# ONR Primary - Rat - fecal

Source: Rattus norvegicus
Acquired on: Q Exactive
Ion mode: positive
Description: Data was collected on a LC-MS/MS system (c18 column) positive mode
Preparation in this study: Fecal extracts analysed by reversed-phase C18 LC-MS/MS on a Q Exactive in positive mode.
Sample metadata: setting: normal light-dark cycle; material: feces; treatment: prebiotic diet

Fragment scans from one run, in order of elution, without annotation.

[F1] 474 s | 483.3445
383.292   100; 64.978   7; 91.912   7; 89.034   5

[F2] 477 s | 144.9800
121.966   100; 62.929   19; 103.956   15; 144.982   4

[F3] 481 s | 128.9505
86.007   100; 85.007   36; 111.969   29; 88.076   24; 128.953   21; 77.002   11; 112.967   6; 87.019   5
63.906   5; 50.977   4

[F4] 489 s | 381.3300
381.332   100; 145.043   15; 240.915   8; 366.806   8; 246.854   7; 184.890   7; 105.071   7; 61.931   6
101.892   6

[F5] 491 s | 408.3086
81.019   100; 250.178   77; 94.027   43; 266.173   29; 150.089   17; 236.163   16; 178.120   16; 164.105   13
136.073   12; 108.042   12; 113.008   10; 192.135   9; 122.058   6; 248.163   5

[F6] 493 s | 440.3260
440.327   100; 158.034   16; 305.281   9; 90.977   4; 193.871   2; 149.896   2

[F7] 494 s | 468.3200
468.321   100; 319.262   21; 172.050   9; 187.037   8; 213.090   2; 79.966   2; 312.994   2; 373.398   2

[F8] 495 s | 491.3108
491.311   100; 341.244   31; 90.977   19; 158.964   4; 96.042   4; 325.828   3; 440.841   3; 50.989   3

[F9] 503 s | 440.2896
440.287   100; 291.230   39; 90.977   16; 172.049   7; 201.099   5; 338.724   5; 158.965   5; 315.389   5
84.982   4; 95.086   4; 153.116   4; 56.982   3; 50.069   3

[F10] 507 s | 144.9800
121.966   100; 62.930   19; 103.956   17; 144.982   4

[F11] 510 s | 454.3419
454.342   100; 172.050   14; 305.281   10; 213.089   3; 141.958   1; 167.949   1; 85.914   1; 56.909   1

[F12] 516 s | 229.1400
229.141   100; 90.977   9; 157.085   8

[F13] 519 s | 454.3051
454.307   100; 291.231   43; 172.050   15; 180.150   8; 248.776   8; 192.874   8; 230.074   7; 121.122   7
62.009   5

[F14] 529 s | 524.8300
184.889   100; 252.877   73; 320.863   30; 265.335   7; 163.999   7; 74.881   6; 75.086   5

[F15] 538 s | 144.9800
121.966   100; 62.929   19; 103.956   18; 144.982   4

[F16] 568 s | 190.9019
149.024   100; 80.948   26; 104.009   11; 160.087   8; 87.977   7; 64.978   6; 92.963   6; 61.982   6

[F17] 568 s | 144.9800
121.966   100; 62.930   18; 103.956   13; 144.982   6

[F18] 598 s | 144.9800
121.966   100; 62.930   18; 103.956   16; 144.982   4

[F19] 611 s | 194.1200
194.118   100; 135.044   53; 58.066   18; 125.131   3; 64.008   3

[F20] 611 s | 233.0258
104.008   100; 193.013   48; 87.978   40; 147.015   9; 187.884   9; 105.004   9; 210.900   8; 192.998   7
134.100   6

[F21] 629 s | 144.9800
121.966   100; 62.930   20; 103.956   20; 144.982   4

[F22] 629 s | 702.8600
226.952   100; 158.964   76; 90.977   62; 362.927   8; 466.099   6; 623.488   6; 99.921   6; 139.916   6
355.730   5; 60.959   5; 78.937   5

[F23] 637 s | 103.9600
62.930   100; 91.914   4

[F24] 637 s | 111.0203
69.045   100; 70.065   6

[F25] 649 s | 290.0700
267.059   100; 265.043   27; 166.970   12; 163.019   11; 125.997   9; 131.016   6; 77.051   6; 66.975   6
85.993   6

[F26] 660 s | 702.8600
226.952   100; 158.964   65; 90.977   55; 294.938   5; 433.487   5; 61.078   5; 313.799   5; 140.032   5
71.971   4

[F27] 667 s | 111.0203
69.045   100; 88.004   11; 53.899   4; 55.055   4; 57.996   4

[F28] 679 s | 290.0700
267.059   100; 265.044   22; 163.018   8; 166.970   5; 114.876   4

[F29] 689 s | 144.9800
121.966   100; 103.956   25; 62.930   19; 144.982   4

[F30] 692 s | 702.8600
158.964   100; 226.952   100; 90.977   77; 362.927   14; 202.231   8; 584.722   8; 303.789   8; 99.972   7
54.033   6

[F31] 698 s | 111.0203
69.045   100; 88.005   7; 89.002   4; 70.066   4; 77.090   3; 64.000   3; 53.983   3

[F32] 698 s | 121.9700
82.053   100; 94.066   95; 79.102   50

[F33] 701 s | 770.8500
226.951   100; 158.965   62; 90.977   51; 362.927   8; 730.120   6; 463.113   6; 326.875   6; 81.959   4
102.929   4

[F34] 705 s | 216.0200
193.004   100; 162.993   14; 148.977   13; 216.020   8; 160.977   8; 164.991   5; 80.948   3; 194.007   2

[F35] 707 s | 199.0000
148.977   100; 91.054   24; 90.977   8; 130.966   4; 171.993   3; 92.058   3; 177.009   2

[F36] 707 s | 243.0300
193.004   100; 243.030   81; 148.977   47; 199.004   12; 107.967   10; 162.993   8; 221.036   8; 219.019   7
90.977   5; 220.013   5; 160.977   4; 211.004   4; 174.993   4; 216.020   4

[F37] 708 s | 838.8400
226.952   100; 158.964   47; 90.977   46; 362.927   16; 430.914   12; 294.939   4; 678.304   2; 281.732   2
565.461   2; 219.017   2; 524.719   2

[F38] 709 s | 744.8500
200.953   100; 64.978   47; 336.927   22; 90.977   4; 226.952   4; 158.964   2; 91.910   2

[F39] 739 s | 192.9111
135.044   100; 111.969   45; 58.066   32; 129.979   23; 188.925   12; 141.970   7; 153.027   7; 148.977   5
70.958   5; 70.942   4; 71.952   3; 131.974   3; 84.960   3; 107.050   3
